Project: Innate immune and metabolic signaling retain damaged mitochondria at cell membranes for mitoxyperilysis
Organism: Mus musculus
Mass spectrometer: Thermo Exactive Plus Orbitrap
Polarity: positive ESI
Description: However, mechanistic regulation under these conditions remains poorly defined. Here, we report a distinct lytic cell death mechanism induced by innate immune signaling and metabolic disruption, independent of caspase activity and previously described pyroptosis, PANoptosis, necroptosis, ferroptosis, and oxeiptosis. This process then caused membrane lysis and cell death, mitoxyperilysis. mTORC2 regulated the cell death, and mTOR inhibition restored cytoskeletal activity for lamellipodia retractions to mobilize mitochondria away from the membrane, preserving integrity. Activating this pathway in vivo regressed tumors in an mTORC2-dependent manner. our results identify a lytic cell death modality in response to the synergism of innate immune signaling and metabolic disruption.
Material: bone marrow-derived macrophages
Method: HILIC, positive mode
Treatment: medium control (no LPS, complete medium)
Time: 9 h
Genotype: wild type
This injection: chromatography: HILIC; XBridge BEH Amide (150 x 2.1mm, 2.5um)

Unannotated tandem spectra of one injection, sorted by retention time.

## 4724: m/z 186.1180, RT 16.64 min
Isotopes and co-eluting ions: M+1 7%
<mz>113.048 115.088 154.159 186.118</mz>
<intensity>1 1 1 100</intensity>

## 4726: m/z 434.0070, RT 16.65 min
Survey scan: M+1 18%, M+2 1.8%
<mz>104.992 105.996 186.995 187.999</mz>
<intensity>100 24 16 11</intensity>

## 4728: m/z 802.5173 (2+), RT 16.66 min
<mz>186.995 187.999 268.998 270.001 433.004</mz>
<intensity>72 5 100 11 5</intensity>

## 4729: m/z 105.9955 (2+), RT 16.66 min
<mz>55.002 57.635 57.968 62.842 67.176 70.397 72.044 80.382 89.031</mz>
<intensity>74 86 81 97 88 92 100 94 85</intensity>

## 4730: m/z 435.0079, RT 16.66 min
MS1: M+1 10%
<mz>104.992 105.996 106.997 186.995 189.000</mz>
<intensity>100 10 21 15 9</intensity>

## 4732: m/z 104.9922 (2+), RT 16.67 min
<mz>51.138 52.097 54.200 55.909 66.312 68.248 72.374 73.617 100.030 110.508 122.507</mz>
<intensity>68 72 70 87 81 79 77 83 81 100 93</intensity>

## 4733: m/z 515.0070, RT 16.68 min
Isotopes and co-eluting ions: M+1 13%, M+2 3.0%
<mz>104.992 186.995 268.998</mz>
<intensity>100 71 5</intensity>

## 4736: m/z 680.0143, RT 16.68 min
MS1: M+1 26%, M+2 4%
<mz>104.992 105.996 186.995 187.999 268.998 270.001</mz>
<intensity>68 10 100 32 26 15</intensity>

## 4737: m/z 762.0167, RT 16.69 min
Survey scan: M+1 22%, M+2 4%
<mz>104.992 105.996 186.995 187.999 268.998 270.001</mz>
<intensity>66 7 100 26 39 16</intensity>

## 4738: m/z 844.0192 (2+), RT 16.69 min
<mz>104.992 105.996 186.995 187.999 268.998 270.001</mz>
<intensity>52 5 100 22 60 22</intensity>

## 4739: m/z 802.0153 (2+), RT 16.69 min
<mz>186.995 268.998 433.004</mz>
<intensity>68 100 6</intensity>

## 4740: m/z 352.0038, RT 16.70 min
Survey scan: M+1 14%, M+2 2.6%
<mz>104.992 105.996 186.995 187.999</mz>
<intensity>100 36 9 8</intensity>

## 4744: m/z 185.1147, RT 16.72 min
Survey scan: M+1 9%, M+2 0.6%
<mz>63.057 78.998 94.049 185.115</mz>
<intensity>1 1 1 100</intensity>

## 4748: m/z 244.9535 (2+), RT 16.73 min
<mz>80.948 104.992</mz>
<intensity>100 48</intensity>

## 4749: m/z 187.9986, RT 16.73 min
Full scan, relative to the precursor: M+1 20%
<mz>104.992 105.996</mz>
<intensity>97 100</intensity>

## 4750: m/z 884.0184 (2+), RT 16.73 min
<mz>186.995 268.998 351.001 433.004</mz>
<intensity>56 100 5 10</intensity>

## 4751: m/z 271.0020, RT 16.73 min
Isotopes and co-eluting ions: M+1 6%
<mz>104.992 105.996 106.997</mz>
<intensity>100 13 47</intensity>

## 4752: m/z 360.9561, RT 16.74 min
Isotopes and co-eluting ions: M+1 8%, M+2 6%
<mz>104.992</mz>
<intensity>100</intensity>

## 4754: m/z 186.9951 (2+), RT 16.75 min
<mz>104.992</mz>
<intensity>100</intensity>

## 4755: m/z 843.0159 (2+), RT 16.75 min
<mz>186.995 268.998</mz>
<intensity>63 100</intensity>

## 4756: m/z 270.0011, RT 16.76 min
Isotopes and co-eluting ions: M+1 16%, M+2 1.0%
<mz>104.992 105.996</mz>
<intensity>100 51</intensity>

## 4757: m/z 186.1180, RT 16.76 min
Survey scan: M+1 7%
<mz>91.621 100.901 149.605 160.138 186.118</mz>
<intensity>4 1 1 1 100</intensity>

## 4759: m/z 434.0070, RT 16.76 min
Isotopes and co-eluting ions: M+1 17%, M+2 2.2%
<mz>104.992 105.996 186.995 187.999</mz>
<intensity>100 24 16 11</intensity>

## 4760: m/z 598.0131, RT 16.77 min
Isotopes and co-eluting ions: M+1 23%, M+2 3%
<mz>104.992 105.996 186.995 187.999 268.998 270.001</mz>
<intensity>100 16 78 31 9 6</intensity>

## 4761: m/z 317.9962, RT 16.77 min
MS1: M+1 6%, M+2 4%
<mz>104.992 153.991</mz>
<intensity>5 100</intensity>

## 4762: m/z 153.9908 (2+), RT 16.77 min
<mz>77.969 109.941 110.949 153.991</mz>
<intensity>5 100 17 45</intensity>

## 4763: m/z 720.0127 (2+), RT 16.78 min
<mz>104.992 186.995 268.998</mz>
<intensity>56 100 100</intensity>

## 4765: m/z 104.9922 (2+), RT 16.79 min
<mz>51.416 57.449 63.796 64.483 91.873 94.452 106.894 119.671</mz>
<intensity>69 100 79 84 85 82 89 94</intensity>

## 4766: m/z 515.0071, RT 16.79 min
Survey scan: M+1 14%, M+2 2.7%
<mz>104.992 186.995</mz>
<intensity>100 70</intensity>

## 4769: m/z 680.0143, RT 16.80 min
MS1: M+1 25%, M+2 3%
<mz>104.992 105.996 186.995 187.999 268.998 270.001</mz>
<intensity>67 9 100 33 27 15</intensity>

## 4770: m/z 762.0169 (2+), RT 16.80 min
<mz>104.992 105.996 186.995 187.999 268.998 270.001</mz>
<intensity>68 8 100 26 38 16</intensity>

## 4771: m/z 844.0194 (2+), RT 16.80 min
<mz>186.995 187.999 268.998 270.001</mz>
<intensity>73 16 100 37</intensity>

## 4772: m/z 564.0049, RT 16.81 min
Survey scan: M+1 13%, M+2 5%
<mz>104.992 153.991 186.995 235.994</mz>
<intensity>15 100 10 36</intensity>

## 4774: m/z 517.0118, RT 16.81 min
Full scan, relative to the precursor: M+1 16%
<mz>104.992 105.996 106.996 186.995 187.999 189.000</mz>
<intensity>100 9 16 54 11 21</intensity>

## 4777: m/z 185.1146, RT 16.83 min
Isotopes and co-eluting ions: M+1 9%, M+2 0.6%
<mz>54.036 59.984 67.985 89.004 90.992 185.115</mz>
<intensity>1 1 1 1 1 100</intensity>

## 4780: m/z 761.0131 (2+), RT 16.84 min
<mz>104.992 186.995 268.998</mz>
<intensity>58 100 42</intensity>

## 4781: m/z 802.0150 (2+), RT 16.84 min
<mz>186.995 268.998 433.004</mz>
<intensity>68 100 6</intensity>

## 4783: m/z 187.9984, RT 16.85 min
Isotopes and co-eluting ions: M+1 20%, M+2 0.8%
<mz>104.992 105.996</mz>
<intensity>100 98</intensity>

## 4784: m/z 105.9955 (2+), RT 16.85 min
<mz>53.535 64.082 64.927 67.077 68.936 72.044 72.995 77.786 82.368 84.474 105.996 110.115 112.213 115.314</mz>
<intensity>53 52 75 57 56 80 52 53 60 53 100 53 60 60</intensity>

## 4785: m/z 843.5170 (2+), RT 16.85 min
<mz>186.995 268.998 270.001</mz>
<intensity>68 100 6</intensity>

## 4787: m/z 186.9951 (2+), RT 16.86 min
<mz>104.992</mz>
<intensity>100</intensity>

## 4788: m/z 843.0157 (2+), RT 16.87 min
<mz>186.995 268.998</mz>
<intensity>63 100</intensity>

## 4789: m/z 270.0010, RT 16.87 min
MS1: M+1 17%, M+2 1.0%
<mz>104.992 105.996</mz>
<intensity>100 48</intensity>

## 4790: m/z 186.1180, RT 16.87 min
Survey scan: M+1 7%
<mz>107.057 121.076 141.869 186.118</mz>
<intensity>1 1 1 100</intensity>

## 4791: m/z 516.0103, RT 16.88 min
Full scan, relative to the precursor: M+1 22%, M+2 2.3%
<mz>104.992 105.996 186.995 187.999</mz>
<intensity>100 19 55 27</intensity>

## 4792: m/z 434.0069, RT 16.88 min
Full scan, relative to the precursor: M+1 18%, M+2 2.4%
<mz>104.992 105.996 186.995 187.999</mz>
<intensity>100 23 17 11</intensity>

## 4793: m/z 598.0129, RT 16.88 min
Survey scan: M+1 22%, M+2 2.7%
<mz>104.992 105.996 186.995 187.999 268.998 270.001</mz>
<intensity>100 17 82 31 8 6</intensity>

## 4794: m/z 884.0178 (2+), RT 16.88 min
<mz>186.995 268.998 351.001 433.004</mz>
<intensity>55 100 5 10</intensity>

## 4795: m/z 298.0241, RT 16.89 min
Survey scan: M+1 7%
<mz>134.019</mz>
<intensity>100</intensity>

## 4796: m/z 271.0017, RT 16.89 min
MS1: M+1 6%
<mz>104.992 105.996 106.997</mz>
<intensity>100 11 45</intensity>

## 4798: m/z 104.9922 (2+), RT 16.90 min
<mz>52.080 52.214 56.164 56.458 59.256 60.922 70.899 83.551 87.959 101.094 107.093 111.185</mz>
<intensity>72 80 76 83 73 80 77 83 96 99 100 87</intensity>

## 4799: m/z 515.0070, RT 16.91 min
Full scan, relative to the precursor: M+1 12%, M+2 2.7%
<mz>104.992 186.995 268.998</mz>
<intensity>100 71 4</intensity>

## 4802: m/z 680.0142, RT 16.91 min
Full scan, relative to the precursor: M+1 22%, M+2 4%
<mz>104.992 105.996 186.995 187.999 268.998 270.001</mz>
<intensity>65 9 100 32 25 15</intensity>

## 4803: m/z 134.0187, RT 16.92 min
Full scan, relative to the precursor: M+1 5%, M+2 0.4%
<mz>50.067 51.984 53.054 53.908 70.929 102.131 124.110 134.019</mz>
<intensity>1 1 1 1 1 1 1 100</intensity>

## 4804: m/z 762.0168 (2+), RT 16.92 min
<mz>104.992 105.996 186.995 187.999 268.998 270.001</mz>
<intensity>64 7 100 26 36 16</intensity>

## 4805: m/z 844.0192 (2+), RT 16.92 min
<mz>104.992 105.996 186.995 187.999 268.998 270.001</mz>
<intensity>51 5 100 23 61 22</intensity>

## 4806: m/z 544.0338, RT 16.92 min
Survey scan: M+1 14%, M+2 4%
<mz>104.992 134.019 216.022</mz>
<intensity>5 100 5</intensity>

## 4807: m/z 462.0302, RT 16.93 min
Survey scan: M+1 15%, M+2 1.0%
<mz>134.019</mz>
<intensity>100</intensity>

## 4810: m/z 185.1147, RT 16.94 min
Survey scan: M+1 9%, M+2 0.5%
<mz>60.021 84.421 91.622 117.493 134.388 141.479 147.322 157.585 185.115</mz>
<intensity>1 1 9 1 1 1 1 1 100</intensity>

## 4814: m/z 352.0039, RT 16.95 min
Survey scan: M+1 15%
<mz>104.992 105.996 186.995 187.999</mz>
<intensity>100 30 9 8</intensity>

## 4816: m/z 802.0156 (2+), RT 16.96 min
<mz>186.995 268.998 433.004</mz>
<intensity>69 100 6</intensity>

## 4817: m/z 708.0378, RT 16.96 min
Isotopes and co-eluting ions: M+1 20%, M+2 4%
<mz>104.992 134.019 186.995 216.022 298.024</mz>
<intensity>7 100 9 13 13</intensity>

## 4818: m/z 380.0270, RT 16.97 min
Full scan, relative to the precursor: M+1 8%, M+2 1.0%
<mz>134.019</mz>
<intensity>100</intensity>

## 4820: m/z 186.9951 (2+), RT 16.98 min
<mz>104.992</mz>
<intensity>100</intensity>

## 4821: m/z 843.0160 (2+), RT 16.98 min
<mz>186.995 268.998</mz>
<intensity>65 100</intensity>

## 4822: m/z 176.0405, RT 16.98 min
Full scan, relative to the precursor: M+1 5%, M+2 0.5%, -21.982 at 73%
<mz>62.982 86.993 134.019 143.007 158.030 176.041</mz>
<intensity>8 27 100 5 17 24</intensity>

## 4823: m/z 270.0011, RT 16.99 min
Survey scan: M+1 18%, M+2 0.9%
<mz>104.992 105.996</mz>
<intensity>100 48</intensity>

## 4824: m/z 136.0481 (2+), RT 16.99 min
<mz>50.563 58.398 64.061 67.004 67.881 71.543 92.162 95.666 98.440 131.208 133.016 136.048 148.930 151.516</mz>
<intensity>1 1 1 1 1 1 1 1 1 1 1 100 1 1</intensity>

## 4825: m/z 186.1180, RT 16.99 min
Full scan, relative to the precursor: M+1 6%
<mz>50.037 67.992 73.946 73.971 89.038 186.118</mz>
<intensity>1 1 1 1 1 100</intensity>

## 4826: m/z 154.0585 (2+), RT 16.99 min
<mz>136.048</mz>
<intensity>100</intensity>

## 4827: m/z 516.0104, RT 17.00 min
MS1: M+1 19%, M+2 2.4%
<mz>104.992 105.996 186.995 187.999</mz>
<intensity>100 19 54 27</intensity>

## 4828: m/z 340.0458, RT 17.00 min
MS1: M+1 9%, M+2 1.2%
<mz>86.993 134.019 158.030 176.041</mz>
<intensity>5 37 7 100</intensity>

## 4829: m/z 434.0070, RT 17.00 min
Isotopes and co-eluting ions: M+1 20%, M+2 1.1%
<mz>104.992 105.996 186.995 187.999</mz>
<intensity>100 24 16 10</intensity>

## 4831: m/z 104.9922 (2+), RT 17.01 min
<mz>52.824 60.583 90.694 94.658 107.868 111.658 116.840</mz>
<intensity>70 93 82 79 96 100 94</intensity>

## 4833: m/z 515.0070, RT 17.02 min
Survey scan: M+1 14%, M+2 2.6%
<mz>104.992 186.995 268.998</mz>
<intensity>100 73 4</intensity>

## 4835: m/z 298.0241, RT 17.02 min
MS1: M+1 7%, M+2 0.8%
<mz>134.019</mz>
<intensity>100</intensity>

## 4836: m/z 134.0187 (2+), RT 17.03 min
<mz>75.663 88.139 89.328 91.622 92.059 93.826 96.268 99.267 106.783 113.535 118.135 129.497 134.019 142.734</mz>
<intensity>1 1 1 10 6 1 1 1 1 1 1 1 100 1</intensity>

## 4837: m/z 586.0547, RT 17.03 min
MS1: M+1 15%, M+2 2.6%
<mz>134.019 176.041 258.043</mz>
<intensity>5 100 7</intensity>

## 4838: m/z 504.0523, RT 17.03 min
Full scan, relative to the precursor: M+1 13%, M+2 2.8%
<mz>134.019 176.041</mz>
<intensity>10 100</intensity>

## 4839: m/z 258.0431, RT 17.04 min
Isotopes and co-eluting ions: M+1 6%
<mz>86.993 134.019 158.030 176.041</mz>
<intensity>8 61 13 100</intensity>

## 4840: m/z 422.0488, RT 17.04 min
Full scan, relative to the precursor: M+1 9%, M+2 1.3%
<mz>134.019 176.041</mz>
<intensity>12 100</intensity>

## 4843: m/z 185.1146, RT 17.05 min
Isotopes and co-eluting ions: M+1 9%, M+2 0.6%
<mz>51.304 80.582 91.621 91.624 105.033 126.748 129.850 151.438 185.115</mz>
<intensity>1 1 7 2 1 1 1 1 100</intensity>

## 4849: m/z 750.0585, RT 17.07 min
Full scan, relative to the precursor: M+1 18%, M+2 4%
<mz>176.041 258.043 340.046</mz>
<intensity>100 25 5</intensity>

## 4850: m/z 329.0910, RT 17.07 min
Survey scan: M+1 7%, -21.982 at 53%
<mz>134.019 158.030 176.041</mz>
<intensity>29 6 100</intensity>

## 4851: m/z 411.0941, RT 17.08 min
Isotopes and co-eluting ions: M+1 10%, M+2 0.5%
<mz>134.019 176.041</mz>
<intensity>14 100</intensity>

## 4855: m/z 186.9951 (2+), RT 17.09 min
<mz>104.992</mz>
<intensity>100</intensity>

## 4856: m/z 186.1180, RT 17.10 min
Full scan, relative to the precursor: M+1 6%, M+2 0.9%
<mz>62.092 76.915 84.938 117.004 177.950 186.118</mz>
<intensity>1 1 1 1 1 100</intensity>

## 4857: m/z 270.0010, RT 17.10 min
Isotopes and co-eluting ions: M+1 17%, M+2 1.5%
<mz>104.992 105.996</mz>
<intensity>100 50</intensity>

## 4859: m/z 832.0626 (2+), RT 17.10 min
<mz>176.041 186.995 258.043 340.046</mz>
<intensity>100 5 27 7</intensity>

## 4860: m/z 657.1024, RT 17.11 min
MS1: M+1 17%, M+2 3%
<mz>176.041 329.091</mz>
<intensity>100 45</intensity>

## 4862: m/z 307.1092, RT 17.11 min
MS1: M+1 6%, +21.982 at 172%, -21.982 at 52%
<mz>86.993 134.019 158.030 176.041</mz>
<intensity>6 41 9 100</intensity>
